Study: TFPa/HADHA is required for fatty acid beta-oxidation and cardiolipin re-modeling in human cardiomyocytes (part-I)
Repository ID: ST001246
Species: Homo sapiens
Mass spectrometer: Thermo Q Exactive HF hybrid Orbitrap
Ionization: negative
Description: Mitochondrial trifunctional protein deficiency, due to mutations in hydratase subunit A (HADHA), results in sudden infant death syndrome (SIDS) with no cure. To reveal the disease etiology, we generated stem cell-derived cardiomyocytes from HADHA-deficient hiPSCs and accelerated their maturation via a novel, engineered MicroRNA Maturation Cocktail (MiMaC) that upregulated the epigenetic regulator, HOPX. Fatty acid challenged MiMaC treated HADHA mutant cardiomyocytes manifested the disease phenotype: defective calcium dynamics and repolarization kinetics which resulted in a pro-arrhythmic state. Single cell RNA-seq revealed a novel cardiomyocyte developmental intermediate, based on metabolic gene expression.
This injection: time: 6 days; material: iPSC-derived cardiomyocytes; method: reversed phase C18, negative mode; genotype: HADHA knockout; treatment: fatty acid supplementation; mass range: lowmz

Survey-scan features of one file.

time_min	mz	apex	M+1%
9.44	114.9350	2.4e5	-
9.44	714.5034	1.4e5	-
9.45	212.9263	2.1e5	-
9.46	715.0053	1.4e5	-
9.46	172.9934	1.3e5	-
9.48	212.0216	3.4e5	-
9.48	345.1375	1.5e5	-
9.49	212.0152	5.5e5	-
9.49	493.3586	2.1e5	-
9.49	116.9197	1.9e5	-
9.49	369.1591	1.4e5	-
9.49	795.5961	1.4e5	33
9.49	892.6829	1.2e5	-
9.49	273.9788	1.2e5	-
9.50	226.0903	1.6e5	-
9.51	215.8967	1.4e5	-
9.54	201.0249	6.1e5	-
9.54	208.3505	1.4e5	-
9.55	877.6654	1.4e5	-
9.56	101.9325	6.6e5	-
9.56	819.6408	4.0e5	-
9.56	141.0521	2.4e5	-
9.56	821.6427	1.2e5	-
9.56	212.0557	2.3e5	-
9.56	134.0349	2.3e5	-
9.58	212.0900	3.9e5	-
9.58	508.3754	1.3e5	-
9.60	172.9571	1.2e5	-
9.61	212.1319	8.3e5	-
9.61	211.2277	1.8e5	-
9.62	212.9260	1.9e5	-
9.63	116.0242	1.9e5	-
9.64	101.9325	7.0e5	-
9.64	473.2823	1.4e5	-
9.64	208.3538	1.2e5	-
9.64	128.0035	1.6e5	-
9.65	212.1293	7.2e5	-
9.65	805.6249	2.2e5	66
9.65	469.2657	2.0e5	-
9.66	139.0059	5.6e5	-
